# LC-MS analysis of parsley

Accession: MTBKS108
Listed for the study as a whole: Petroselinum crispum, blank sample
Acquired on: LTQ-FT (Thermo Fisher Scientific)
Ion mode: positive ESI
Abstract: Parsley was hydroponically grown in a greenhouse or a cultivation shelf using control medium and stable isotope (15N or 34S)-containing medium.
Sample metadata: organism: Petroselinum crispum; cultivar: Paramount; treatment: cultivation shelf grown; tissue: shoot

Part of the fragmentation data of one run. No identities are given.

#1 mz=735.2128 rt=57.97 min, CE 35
271.0594: 87 | 272.0629: 10 | 433.1113: 7 | 475.1228: 5 | 487.1587: 8 | 519.1125: 100 | 519.2111: 7 | 520.1163: 17 | 562.9554: 7 | 612.6482: 5 | 614.2797: 10 | 614.7432: 7 | 649.2120: 11 | 677.0221: 5

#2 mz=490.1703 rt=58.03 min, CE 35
235.1609: 25 | 239.8743: 41 | 301.3157: 36 | 353.1151: 100 | 368.4037: 26 | 394.9231: 48 | 425.2620: 36 | 445.7720: 39 | 450.5111: 65 | 480.1729: 42 | 481.1376: 85 | 481.5767: 28 | 481.7843: 44 | 483.7242: 41

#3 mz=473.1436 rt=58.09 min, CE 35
234.9154: 28 | 238.8773: 29 | 251.9007: 46 | 315.1796: 50 | 386.9275: 29 | 391.2091: 100 | 406.9126: 27 | 406.9935: 27 | 407.0375: 34 | 439.2482: 32 | 444.0398: 28 | 444.2346: 32 | 448.2568: 35 | 448.3317: 31

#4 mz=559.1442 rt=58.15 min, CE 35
163.8626: 54 | 209.0858: 41 | 394.9028: 40 | 395.0219: 41 | 448.2637: 42 | 450.2271: 56 | 450.5111: 82 | 479.8515: 100 | 481.1339: 99 | 514.3838: 46 | 519.0718: 39 | 520.7165: 44 | 520.8426: 41 | 525.5958: 45

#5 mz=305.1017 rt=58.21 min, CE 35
203.0338: 100 | 305.1026: 3

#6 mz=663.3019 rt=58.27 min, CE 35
448.2226: 47 | 474.2005: 30 | 483.7241: 23 | 506.2281: 57 | 516.9743: 51 | 518.4662: 32 | 519.2114: 52 | 520.2097: 22 | 520.7198: 27 | 561.1994: 53 | 562.9508: 35 | 563.8301: 32 | 614.7441: 44 | 631.2762: 100

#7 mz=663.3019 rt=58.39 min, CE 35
401.1356: 8 | 448.2245: 34 | 474.2037: 19 | 482.1026: 8 | 492.2135: 22 | 506.2298: 47 | 507.2322: 9 | 516.9746: 14 | 517.7181: 19 | 519.2131: 13 | 562.9567: 13 | 614.2885: 17 | 631.2787: 100 | 632.2809: 20

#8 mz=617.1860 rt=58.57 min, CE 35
481.1346: 54 | 481.7755: 26 | 482.1054: 33 | 516.9752: 37 | 517.7186: 77 | 518.4661: 39 | 518.8380: 45 | 519.2158: 62 | 560.3165: 35 | 561.1985: 49 | 562.9564: 76 | 563.8398: 38 | 614.3035: 100 | 614.7491: 67

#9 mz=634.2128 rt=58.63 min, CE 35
450.5123: 31 | 481.7809: 19 | 483.7265: 32 | 516.7263: 20 | 517.7194: 56 | 518.8386: 31 | 520.7266: 24 | 560.3218: 46 | 562.0727: 24 | 562.9565: 79 | 610.5692: 42 | 613.6935: 30 | 614.2932: 100 | 615.8009: 22

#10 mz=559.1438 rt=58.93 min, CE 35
171.1734: 19 | 174.9290: 17 | 281.3031: 19 | 460.7166: 30 | 480.1804: 20 | 481.1367: 48 | 482.1085: 34 | 502.5677: 34 | 517.3441: 18 | 517.4720: 19 | 517.7201: 100 | 519.2146: 91 | 520.3334: 29 | 552.8190: 46

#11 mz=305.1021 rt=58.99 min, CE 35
203.0339: 100

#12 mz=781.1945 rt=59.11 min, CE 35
271.0600: 71 | 483.7251: 28 | 516.9722: 33 | 517.7205: 26 | 518.4642: 34 | 518.9683: 23 | 519.1153: 100 | 519.2147: 66 | 561.1959: 40 | 562.0751: 46 | 613.6985: 31 | 614.2809: 92 | 675.7657: 42 | 748.6403: 55

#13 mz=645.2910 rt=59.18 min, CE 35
448.1877: 7 | 460.1873: 4 | 477.1909: 2 | 480.2140: 3 | 490.1989: 8 | 492.2142: 9 | 522.2250: 35 | 523.2281: 7 | 595.2573: 3 | 612.2567: 2 | 613.2675: 100 | 614.2664: 4

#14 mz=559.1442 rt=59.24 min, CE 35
192.2315: 25 | 229.0463: 23 | 337.9731: 24 | 341.8947: 23 | 398.0059: 31 | 414.9417: 24 | 442.7016: 28 | 449.9432: 27 | 450.2267: 40 | 481.1382: 57 | 483.0743: 56 | 517.7192: 96 | 518.8366: 89 | 519.2130: 100

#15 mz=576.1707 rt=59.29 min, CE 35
395.0980: 100 | 452.8562: 13 | 460.7082: 26 | 479.8499: 19 | 481.9939: 18 | 483.7254: 21 | 516.9759: 21 | 517.7195: 73 | 518.4717: 15 | 518.5939: 13 | 560.7612: 17 | 561.2045: 24 | 562.0792: 51 | 573.1268: 12

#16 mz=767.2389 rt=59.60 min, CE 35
425.2807: 59 | 460.7181: 60 | 518.4687: 56 | 518.8411: 45 | 519.2113: 55 | 519.5919: 43 | 520.0881: 39 | 520.7209: 41 | 560.3225: 54 | 562.9578: 98 | 612.6524: 58 | 614.2917: 100 | 615.8006: 54 | 747.0992: 64

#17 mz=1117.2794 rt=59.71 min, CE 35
517.7219: 100 | 518.0947: 37 | 518.8391: 30 | 519.2135: 41 | 560.3242: 59 | 560.7628: 37 | 610.5704: 33 | 612.6452: 44 | 615.7908: 34 | 673.2295: 38 | 677.0220: 58 | 839.1757: 30 | 959.6688: 45 | 967.4212: 77

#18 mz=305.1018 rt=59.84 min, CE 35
203.0339: 100

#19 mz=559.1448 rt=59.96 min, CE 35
144.1331: 22 | 242.2914: 16 | 410.8914: 17 | 460.7237: 39 | 481.7770: 22 | 482.1052: 28 | 483.0800: 26 | 483.7277: 28 | 516.9771: 67 | 517.7203: 100 | 518.0918: 42 | 518.8420: 29 | 519.2151: 58 | 521.1913: 16

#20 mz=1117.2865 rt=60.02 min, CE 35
483.7238: 49 | 516.9766: 66 | 517.7216: 100 | 518.8387: 44 | 519.2170: 93 | 560.3242: 58 | 561.2000: 56 | 610.5671: 36 | 677.0275: 52 | 747.0933: 40 | 839.1592: 48 | 843.1033: 98 | 959.6802: 52 | 1105.6615: 39

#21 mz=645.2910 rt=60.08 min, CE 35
448.1860: 10 | 449.1900: 6 | 460.1863: 5 | 477.1882: 5 | 478.1934: 3 | 490.1969: 12 | 491.2002: 6 | 492.2132: 3 | 522.2236: 12 | 523.2275: 5 | 595.2542: 5 | 596.2581: 3 | 613.2645: 100 | 614.2686: 55

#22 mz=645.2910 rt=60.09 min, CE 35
299.1388: 3 | 399.1551: 3 | 448.1866: 7 | 449.1910: 3 | 460.1862: 3 | 477.1891: 3 | 490.1972: 10 | 491.2001: 3 | 492.2129: 3 | 522.2238: 9 | 523.2271: 3 | 595.2553: 3 | 613.2645: 100 | 614.2686: 34

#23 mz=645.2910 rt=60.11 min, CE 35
481.1375: 25 | 516.9723: 27 | 517.7171: 41 | 518.8400: 20 | 519.2104: 37 | 560.3224: 25 | 561.1948: 20 | 562.0696: 26 | 562.9528: 27 | 610.5660: 20 | 612.6489: 28 | 614.2842: 53 | 614.7401: 29 | 615.2730: 100

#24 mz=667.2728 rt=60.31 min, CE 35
450.5069: 2 | 481.7808: 2 | 516.9791: 2 | 517.7180: 5 | 519.2137: 4 | 552.8893: 4 | 560.3256: 4 | 610.5719: 3 | 614.2656: 5 | 614.7491: 4 | 635.2502: 100

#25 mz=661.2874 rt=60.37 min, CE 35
460.6976: 15 | 483.0806: 21 | 516.9796: 28 | 517.7177: 58 | 519.2168: 51 | 538.2204: 34 | 543.4141: 19 | 560.7621: 25 | 610.5667: 40 | 612.6441: 46 | 613.6990: 23 | 614.2704: 100 | 629.2629: 46 | 643.2889: 21

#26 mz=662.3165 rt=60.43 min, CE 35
387.1990: 10 | 480.7952: 7 | 482.1067: 10 | 502.5838: 8 | 515.2597: 8 | 516.9758: 17 | 517.6016: 7 | 517.7219: 15 | 533.2699: 100 | 559.4482: 8 | 560.3191: 10 | 587.2792: 20 | 610.5672: 10 | 614.2685: 30

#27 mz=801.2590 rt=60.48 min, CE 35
301.0710: 78 | 327.7140: 34 | 460.7073: 61 | 483.0759: 44 | 516.9694: 66 | 517.7172: 66 | 520.0876: 34 | 527.0738: 37 | 559.4430: 42 | 560.3222: 84 | 561.1987: 71 | 562.0797: 85 | 562.9543: 100 | 614.2811: 59

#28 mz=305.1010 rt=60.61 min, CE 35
203.0339: 100

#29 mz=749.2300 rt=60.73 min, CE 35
271.0602: 74 | 479.8559: 14 | 480.1685: 10 | 483.7223: 12 | 516.7156: 11 | 516.9763: 18 | 517.7146: 20 | 518.4637: 13 | 519.1133: 100 | 520.3422: 11 | 560.3235: 17 | 562.0774: 24 | 614.3199: 12 | 675.7523: 15

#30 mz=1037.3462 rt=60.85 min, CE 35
480.4961: 11 | 517.7212: 22 | 519.1165: 20 | 561.2026: 9 | 562.0739: 15 | 610.5694: 10 | 614.2698: 32 | 677.0262: 17 | 747.0817: 8 | 843.1085: 25 | 863.2032: 11 | 881.2039: 100 | 921.3923: 9 | 964.8303: 23

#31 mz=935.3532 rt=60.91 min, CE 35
271.0600: 56 | 481.1364: 10 | 519.1140: 100 | 519.2142: 11 | 520.7196: 6 | 560.3264: 9 | 561.1967: 10 | 614.7411: 11 | 669.2957: 11 | 687.3049: 9 | 839.1683: 8 | 841.1232: 6 | 843.1053: 12 | 917.3519: 11

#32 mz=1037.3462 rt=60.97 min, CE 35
517.7198: 7 | 519.1140: 16 | 560.3240: 5 | 562.9568: 8 | 612.6517: 5 | 614.2581: 7 | 747.0885: 5 | 845.1793: 8 | 863.1899: 12 | 881.2019: 100 | 899.2028: 5 | 921.3699: 4 | 959.6816: 6 | 962.2468: 5

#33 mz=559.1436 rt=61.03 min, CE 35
241.9402: 24 | 266.9465: 28 | 385.4265: 27 | 400.1233: 33 | 450.2252: 25 | 450.5061: 42 | 457.0707: 32 | 479.8562: 48 | 480.4955: 49 | 517.7245: 71 | 518.4674: 45 | 519.2127: 100 | 520.3473: 27 | 520.7190: 38

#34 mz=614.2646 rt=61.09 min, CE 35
479.8519: 26 | 482.1062: 45 | 483.0745: 42 | 516.9764: 80 | 517.7202: 100 | 518.8380: 49 | 556.1697: 95 | 560.3265: 73 | 561.1990: 34 | 561.6404: 23 | 562.9553: 83 | 581.2442: 50 | 610.5660: 52 | 611.4404: 26

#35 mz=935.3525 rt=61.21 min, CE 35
271.0600: 35 | 516.9758: 6 | 517.7214: 12 | 519.1140: 100 | 519.2150: 8 | 561.1979: 7 | 562.9581: 10 | 614.2446: 19 | 614.7429: 12 | 675.7579: 7 | 677.0331: 8 | 687.3029: 9 | 839.1708: 8 | 917.3405: 13

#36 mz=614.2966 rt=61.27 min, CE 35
502.2453: 16 | 516.7375: 15 | 516.9757: 42 | 517.3397: 21 | 517.7210: 29 | 518.0941: 34 | 519.2159: 67 | 556.1694: 100 | 560.3279: 38 | 562.9563: 67 | 581.2437: 20 | 596.2070: 33 | 597.1647: 25 | 610.5765: 33

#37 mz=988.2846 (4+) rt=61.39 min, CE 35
516.9752: 61 | 517.7202: 87 | 518.8403: 42 | 614.2637: 100 | 614.7410: 77 | 959.6888: 39 | 962.2583: 61 | 1067.0747: 65 | 1067.5625: 48 | 1116.6221: 54 | 1117.1132: 35 | 1120.6201: 59 | 1201.6603: 63 | 1202.1470: 54

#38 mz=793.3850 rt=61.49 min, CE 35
451.2710: 78 | 516.9761: 63 | 517.7190: 80 | 518.0971: 44 | 518.8375: 60 | 552.8149: 41 | 560.3194: 41 | 561.1996: 77 | 562.0756: 93 | 562.9559: 100 | 610.5700: 38 | 614.7380: 37 | 675.7545: 75 | 677.0342: 61

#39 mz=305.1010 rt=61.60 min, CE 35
203.0339: 100

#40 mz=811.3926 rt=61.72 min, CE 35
480.8175: 34 | 481.1351: 43 | 516.9740: 51 | 517.7201: 88 | 519.2128: 86 | 560.3214: 46 | 562.0754: 64 | 610.5687: 47 | 612.6493: 49 | 614.2802: 100 | 675.7504: 39 | 677.0229: 44 | 747.0944: 51 | 748.6411: 48

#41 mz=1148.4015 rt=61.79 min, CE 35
518.8398: 56 | 519.2153: 100 | 560.3253: 47 | 561.1978: 80 | 563.8377: 51 | 610.5692: 59 | 614.7412: 71 | 677.0236: 51 | 747.0911: 62 | 843.1026: 95 | 921.3701: 47 | 959.6751: 61 | 967.4351: 50 | 1127.6335: 51

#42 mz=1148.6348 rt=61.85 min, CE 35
516.9736: 35 | 517.7206: 85 | 560.3253: 47 | 561.1976: 49 | 610.5652: 35 | 614.2769: 100 | 677.0237: 45 | 747.0901: 38 | 839.1752: 32 | 921.4067: 39 | 964.8317: 60 | 967.4294: 72 | 1125.8859: 36 | 1127.6351: 49

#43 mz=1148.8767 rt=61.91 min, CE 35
517.7196: 85 | 518.8381: 68 | 519.2137: 90 | 560.3282: 63 | 562.9559: 86 | 612.6490: 66 | 675.7542: 66 | 747.0929: 70 | 748.6483: 87 | 843.1035: 90 | 959.6826: 72 | 962.2486: 100 | 1124.1134: 67 | 1127.6447: 82

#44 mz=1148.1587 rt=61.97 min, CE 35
460.6921: 41 | 481.1347: 56 | 517.7213: 74 | 518.4641: 65 | 519.2122: 79 | 562.0728: 85 | 562.9578: 73 | 612.6468: 59 | 614.2465: 100 | 675.7507: 75 | 677.0207: 55 | 839.1785: 39 | 921.3685: 45 | 964.8326: 43

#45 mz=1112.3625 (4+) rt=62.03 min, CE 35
479.8517: 36 | 481.1367: 45 | 517.7180: 59 | 519.2148: 78 | 552.8843: 32 | 560.3246: 71 | 612.6416: 42 | 614.2702: 100 | 675.7582: 41 | 962.2523: 39 | 964.8267: 69 | 1124.1267: 85 | 1125.8762: 39 | 1682.1049: 32

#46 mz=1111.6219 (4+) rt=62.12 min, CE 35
516.9765: 49 | 517.7196: 39 | 518.0914: 44 | 560.3267: 46 | 562.9574: 74 | 563.8367: 36 | 614.2547: 100 | 677.0266: 76 | 747.0952: 60 | 847.0443: 37 | 962.2567: 83 | 1122.3766: 71 | 1124.1311: 80 | 1690.1139: 39

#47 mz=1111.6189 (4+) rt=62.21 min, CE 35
516.9734: 52 | 517.7192: 58 | 562.9565: 85 | 612.6497: 76 | 614.7440: 71 | 843.1054: 100 | 846.0609: 52 | 847.0858: 55 | 959.6766: 74 | 962.2571: 98 | 964.8335: 86 | 1120.6097: 71 | 1122.3717: 53 | 1682.2140: 54

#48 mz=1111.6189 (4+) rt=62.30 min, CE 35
479.8562: 28 | 516.9748: 25 | 517.7165: 53 | 518.4661: 29 | 518.8406: 33 | 519.2161: 52 | 612.6530: 54 | 614.2766: 100 | 614.7447: 56 | 677.0226: 39 | 843.1129: 37 | 846.0730: 24 | 1518.8839: 51 | 1690.1368: 22

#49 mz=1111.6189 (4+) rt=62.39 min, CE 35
562.9564: 14 | 959.6765: 10 | 1013.5883: 15 | 1364.7872: 10 | 1365.2748: 13 | 1382.0347: 10 | 1409.7590: 9 | 1518.8696: 43 | 1519.3704: 81 | 1519.8795: 100 | 1520.3744: 69 | 1520.8806: 36 | 1521.3851: 10 | 1842.6888: 10

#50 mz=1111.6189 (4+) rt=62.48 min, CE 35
517.7216: 40 | 562.0757: 57 | 562.9575: 67 | 612.6486: 37 | 614.2780: 70 | 614.7463: 80 | 677.0268: 51 | 748.6530: 47 | 843.1023: 95 | 964.8309: 100 | 967.4337: 75 | 1127.6555: 53 | 1690.0796: 37 | 1842.7155: 54

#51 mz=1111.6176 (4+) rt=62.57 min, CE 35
481.1330: 54 | 516.9760: 91 | 560.3200: 59 | 562.9540: 91 | 747.0978: 69 | 748.6370: 45 | 843.1022: 100 | 962.2419: 43 | 964.8379: 81 | 967.4156: 69 | 1122.3809: 46 | 1124.1329: 79 | 1682.2119: 52 | 1842.6919: 59

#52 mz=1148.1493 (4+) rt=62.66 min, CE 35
516.9739: 63 | 517.7163: 64 | 560.3230: 60 | 561.1979: 43 | 614.2745: 100 | 615.7991: 31 | 750.2070: 59 | 921.3829: 37 | 959.6848: 43 | 962.2499: 48 | 1105.6719: 43 | 1120.6108: 60 | 1124.1180: 58 | 1842.7257: 58

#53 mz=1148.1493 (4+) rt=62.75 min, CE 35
479.8488: 31 | 480.4922: 40 | 482.1019: 32 | 483.7255: 38 | 516.9751: 48 | 517.7180: 54 | 519.2160: 65 | 562.9541: 84 | 614.2574: 100 | 962.2474: 38 | 964.8354: 57 | 1124.1094: 65 | 1127.6489: 38 | 1690.0665: 33

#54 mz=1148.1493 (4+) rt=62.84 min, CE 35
460.7078: 36 | 516.9746: 88 | 519.2147: 82 | 561.1970: 59 | 562.9622: 36 | 614.2712: 100 | 675.7569: 35 | 750.2081: 71 | 843.1054: 88 | 959.6823: 82 | 1125.8929: 49 | 1127.6260: 43 | 1682.2356: 35 | 1860.5225: 38

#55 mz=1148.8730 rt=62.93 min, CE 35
481.1337: 43 | 516.9738: 54 | 518.8424: 35 | 519.2142: 37 | 562.9550: 90 | 612.6487: 50 | 614.2803: 100 | 675.7470: 48 | 747.0901: 50 | 843.0993: 51 | 921.4150: 33 | 959.6840: 45 | 1120.6174: 40 | 1122.3901: 41

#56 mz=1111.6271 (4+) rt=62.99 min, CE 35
516.9734: 32 | 517.7203: 28 | 519.2150: 58 | 519.5876: 25 | 562.9581: 32 | 614.2968: 100 | 677.0236: 51 | 747.0966: 29 | 962.2518: 67 | 1120.6111: 33 | 1122.3943: 27 | 1125.8685: 28 | 1127.6531: 38 | 1690.1079: 32

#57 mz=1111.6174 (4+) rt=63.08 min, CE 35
516.9786: 80 | 517.7226: 45 | 562.9559: 57 | 610.5717: 52 | 612.6499: 46 | 613.6954: 53 | 675.7567: 64 | 677.0267: 66 | 750.2123: 100 | 839.1698: 58 | 959.6907: 50 | 964.8312: 82 | 1125.8767: 53 | 1127.6442: 73

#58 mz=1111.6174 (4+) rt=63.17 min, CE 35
460.7119: 36 | 516.9769: 57 | 519.2131: 63 | 560.3254: 48 | 562.9572: 56 | 614.2763: 100 | 748.6432: 33 | 750.2114: 24 | 921.4072: 33 | 964.8270: 65 | 1122.3650: 25 | 1124.1229: 33 | 1682.2375: 24 | 1842.7245: 44

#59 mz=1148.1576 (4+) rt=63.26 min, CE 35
517.7191: 100 | 561.2017: 71 | 612.6500: 39 | 613.6938: 40 | 675.7537: 53 | 962.2488: 78 | 964.8251: 50 | 1120.6180: 39 | 1335.2803: 83 | 1335.7621: 57 | 1336.2758: 30 | 1343.8899: 32 | 1690.0934: 41 | 1842.7144: 31

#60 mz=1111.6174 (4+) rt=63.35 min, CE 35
460.7320: 25 | 517.7203: 100 | 519.5913: 27 | 559.4539: 29 | 563.8361: 47 | 612.6470: 25 | 614.7407: 48 | 673.2244: 28 | 675.7488: 32 | 959.6989: 46 | 962.2593: 42 | 1124.1321: 32 | 1682.1918: 29 | 1842.7312: 35

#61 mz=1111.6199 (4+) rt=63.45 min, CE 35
517.7203: 23 | 518.0931: 26 | 519.2125: 34 | 560.3176: 25 | 562.9569: 36 | 614.2901: 100 | 675.7553: 45 | 750.2048: 30 | 843.0995: 100 | 959.6921: 39 | 962.2454: 27 | 1124.1367: 24 | 1127.6257: 33 | 1682.2268: 27

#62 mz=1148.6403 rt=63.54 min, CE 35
460.7280: 24 | 516.9769: 29 | 517.7201: 70 | 560.3256: 38 | 562.9544: 61 | 610.5662: 37 | 614.2971: 100 | 677.0311: 42 | 750.2106: 44 | 839.1584: 24 | 921.4410: 22 | 964.8399: 49 | 1125.8557: 22 | 1127.6498: 31

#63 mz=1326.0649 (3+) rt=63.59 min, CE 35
519.2180: 39 | 562.9543: 56 | 563.8367: 34 | 612.6470: 62 | 614.2974: 100 | 675.7557: 40 | 677.0263: 41 | 748.6517: 50 | 750.2114: 55 | 839.1690: 33 | 959.6741: 44 | 1105.7340: 38 | 1682.2205: 37 | 1690.0939: 46

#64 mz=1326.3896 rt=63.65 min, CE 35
460.7193: 57 | 479.8574: 76 | 481.1364: 92 | 516.9738: 56 | 517.7202: 62 | 519.2140: 68 | 612.6437: 75 | 614.2838: 66 | 675.7563: 74 | 677.0262: 100 | 748.6505: 88 | 750.2136: 93 | 843.0934: 67 | 1124.1300: 55

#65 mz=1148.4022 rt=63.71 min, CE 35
502.5782: 46 | 517.7203: 100 | 552.8743: 56 | 562.9553: 79 | 610.5648: 47 | 612.6536: 54 | 614.2509: 79 | 675.7520: 69 | 691.0228: 52 | 839.1685: 46 | 843.1030: 99 | 959.6897: 56 | 964.8365: 65 | 1124.1284: 45

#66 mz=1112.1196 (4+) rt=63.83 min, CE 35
480.4928: 48 | 481.1384: 77 | 517.7180: 48 | 562.9556: 100 | 563.8387: 39 | 677.0402: 40 | 748.6452: 68 | 750.2062: 56 | 843.0984: 41 | 845.0915: 42 | 847.0707: 57 | 921.4125: 40 | 959.6840: 41 | 964.8345: 91

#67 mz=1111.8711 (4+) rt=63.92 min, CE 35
425.2693: 38 | 479.8505: 28 | 481.1373: 41 | 482.1055: 32 | 483.7270: 34 | 516.9778: 40 | 517.7213: 52 | 562.9543: 58 | 563.8388: 31 | 614.2710: 100 | 843.1094: 75 | 1124.1266: 33 | 1127.6450: 36 | 1842.7390: 28

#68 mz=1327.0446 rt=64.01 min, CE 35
481.1391: 60 | 517.7177: 83 | 518.4684: 50 | 520.3414: 45 | 561.1962: 70 | 562.9593: 94 | 563.8384: 46 | 614.2726: 57 | 675.7468: 59 | 677.0233: 77 | 839.1667: 56 | 843.1017: 58 | 959.6860: 75 | 962.2526: 100

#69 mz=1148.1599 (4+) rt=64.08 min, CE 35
425.2787: 26 | 516.9777: 50 | 517.7150: 35 | 560.3283: 28 | 562.9547: 38 | 614.2854: 100 | 677.0200: 41 | 843.1036: 53 | 959.6886: 58 | 964.8353: 31 | 1105.6898: 28 | 1124.1003: 26 | 1127.6434: 44 | 1682.2388: 37

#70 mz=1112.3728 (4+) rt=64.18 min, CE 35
517.7175: 56 | 561.2028: 63 | 612.6541: 62 | 613.7018: 52 | 614.2714: 100 | 675.7537: 83 | 677.0273: 88 | 959.6768: 49 | 964.8248: 66 | 1120.6182: 94 | 1122.3557: 72 | 1124.1177: 77 | 1125.8925: 72 | 1127.6417: 89

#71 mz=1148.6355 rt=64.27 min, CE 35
481.1365: 69 | 516.9754: 56 | 560.3204: 57 | 561.1953: 73 | 612.6493: 80 | 614.7433: 100 | 677.0283: 65 | 750.2114: 64 | 843.1033: 99 | 959.6934: 81 | 964.8317: 98 | 1124.1001: 46 | 1125.8838: 46 | 1127.6509: 51

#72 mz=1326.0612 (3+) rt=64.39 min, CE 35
560.3246: 79 | 561.2028: 78 | 562.9537: 95 | 675.7562: 60 | 677.0288: 77 | 748.6483: 52 | 843.0975: 64 | 959.6959: 71 | 962.2554: 61 | 964.8326: 100 | 1105.6530: 56 | 1125.8785: 46 | 1842.7271: 45 | 1860.5854: 44

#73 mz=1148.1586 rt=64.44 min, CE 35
425.2729: 42 | 460.7092: 48 | 479.8496: 46 | 517.7174: 97 | 560.3228: 67 | 562.9565: 79 | 612.6452: 94 | 614.7428: 93 | 675.7519: 70 | 750.2136: 43 | 962.2592: 81 | 964.8417: 100 | 1125.8744: 42 | 1127.6644: 51

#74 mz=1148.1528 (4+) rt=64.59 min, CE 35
460.7096: 50 | 481.1374: 45 | 482.1072: 42 | 516.9731: 88 | 560.3239: 90 | 614.7437: 100 | 677.0301: 84 | 839.1777: 53 | 843.1055: 69 | 921.4084: 52 | 959.6895: 82 | 1120.6302: 79 | 1682.1982: 62 | 1860.5516: 51

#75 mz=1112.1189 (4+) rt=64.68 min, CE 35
516.9734: 27 | 517.7201: 70 | 518.0867: 27 | 518.4686: 34 | 519.2139: 63 | 610.5699: 30 | 614.2922: 100 | 675.7535: 48 | 677.0289: 54 | 748.6447: 58 | 750.2066: 59 | 1124.1299: 38 | 1682.1926: 41 | 1690.1487: 46

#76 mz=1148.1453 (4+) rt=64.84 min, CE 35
425.2800: 41 | 517.7177: 79 | 518.0931: 27 | 561.1979: 40 | 562.0757: 62 | 610.5665: 42 | 614.7430: 36 | 677.0284: 68 | 747.0881: 62 | 750.2071: 42 | 962.2449: 48 | 964.8358: 100 | 1105.7118: 29 | 1129.4385: 35

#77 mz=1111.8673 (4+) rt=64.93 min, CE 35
479.8514: 55 | 481.1357: 69 | 518.8394: 55 | 612.6481: 65 | 614.3022: 100 | 615.8044: 55 | 675.7604: 48 | 847.0826: 64 | 959.7095: 50 | 962.2518: 75 | 964.8354: 89 | 1105.7045: 87 | 1690.0239: 50 | 1860.5532: 59

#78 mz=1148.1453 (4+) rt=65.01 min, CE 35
483.0748: 43 | 516.9724: 33 | 517.7158: 99 | 519.2133: 47 | 520.2166: 31 | 614.3060: 63 | 614.7447: 76 | 671.9704: 33 | 843.0991: 100 | 959.6798: 37 | 964.8350: 32 | 1105.7152: 50 | 1127.6342: 37 | 1334.7712: 70

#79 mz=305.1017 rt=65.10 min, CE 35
203.0339: 100

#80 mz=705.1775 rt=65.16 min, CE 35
425.2853: 87 | 460.7230: 90 | 479.8526: 59 | 481.1374: 73 | 516.9752: 95 | 518.4632: 53 | 519.2178: 100 | 520.7086: 56 | 560.3199: 68 | 562.9554: 77 | 610.5690: 81 | 612.6547: 69 | 615.7969: 53 | 675.7561: 80

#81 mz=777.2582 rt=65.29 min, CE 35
271.0599: 100 | 433.1123: 6 | 475.1234: 4 | 501.1010: 3 | 517.7159: 2 | 519.1138: 94 | 519.2230: 3 | 529.2079: 7 | 561.1967: 3 | 562.9550: 4 | 610.5665: 2 | 612.6500: 2 | 614.2710: 2 | 691.2603: 7

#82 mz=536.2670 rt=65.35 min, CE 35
354.2104: 7 | 372.2209: 100 | 390.2318: 3

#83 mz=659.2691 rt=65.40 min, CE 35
460.7112: 6 | 481.1372: 8 | 494.1908: 5 | 506.1938: 6 | 517.7195: 11 | 518.0968: 4 | 519.2154: 8 | 520.0916: 4 | 560.3237: 6 | 561.2025: 5 | 583.2575: 11 | 614.2822: 13 | 615.7930: 4 | 627.2480: 100

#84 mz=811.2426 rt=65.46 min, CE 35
271.0604: 42 | 425.2855: 25 | 460.7291: 22 | 517.7211: 60 | 519.1129: 100 | 519.2137: 46 | 520.3347: 21 | 560.7513: 20 | 561.1994: 48 | 610.5685: 31 | 614.7404: 53 | 675.7572: 21 | 677.0208: 32 | 750.1940: 23

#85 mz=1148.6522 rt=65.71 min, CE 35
460.7107: 39 | 517.7195: 51 | 560.3261: 47 | 561.1972: 26 | 562.9582: 74 | 614.2790: 100 | 675.7558: 31 | 677.0256: 51 | 750.2079: 60 | 843.1056: 67 | 847.0601: 29 | 921.4175: 39 | 959.6611: 46 | 967.4281: 51

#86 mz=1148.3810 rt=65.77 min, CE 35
460.7156: 30 | 517.7220: 61 | 561.1956: 32 | 563.8365: 28 | 610.5718: 28 | 614.2814: 100 | 615.7941: 27 | 677.0317: 29 | 750.2051: 53 | 843.0981: 51 | 921.4261: 29 | 959.6802: 49 | 967.4266: 45 | 1127.6536: 28

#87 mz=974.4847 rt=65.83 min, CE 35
394.9118: 5 | 516.9775: 5 | 560.3224: 4 | 561.1989: 8 | 647.3733: 5 | 665.3845: 60 | 677.0225: 5 | 747.0903: 4 | 751.7845: 3 | 812.4390: 100 | 827.4425: 7 | 843.1018: 6 | 845.4526: 8 | 962.2524: 4

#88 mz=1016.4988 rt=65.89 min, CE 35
308.0912: 44 | 517.7194: 22 | 561.2006: 18 | 563.8356: 13 | 612.6496: 15 | 675.7549: 11 | 707.3962: 14 | 725.4067: 13 | 750.2087: 18 | 847.0624: 10 | 854.4503: 100 | 887.4590: 16 | 959.6992: 14 | 962.2474: 18

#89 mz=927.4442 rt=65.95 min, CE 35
394.9092: 17 | 481.1350: 24 | 517.7229: 35 | 560.3243: 19 | 563.8403: 16 | 612.6492: 21 | 614.2928: 31 | 675.7562: 17 | 676.3560: 16 | 677.0286: 20 | 747.0973: 33 | 765.4005: 100 | 846.0791: 19 | 847.0704: 18

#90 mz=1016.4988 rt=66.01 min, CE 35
308.0910: 41 | 517.7217: 7 | 562.0769: 5 | 614.7452: 8 | 707.3973: 14 | 725.4043: 19 | 750.2121: 7 | 818.4340: 6 | 836.4395: 29 | 854.4503: 100 | 887.4574: 17 | 962.2617: 6 | 964.8283: 10 | 998.5001: 13

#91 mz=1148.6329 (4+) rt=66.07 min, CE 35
394.8932: 63 | 425.2680: 61 | 481.1344: 72 | 560.3273: 63 | 563.8367: 57 | 612.6533: 82 | 675.7535: 67 | 677.0200: 66 | 747.0939: 84 | 750.2118: 100 | 959.6879: 86 | 964.8284: 87 | 1105.6704: 65 | 1127.6451: 75
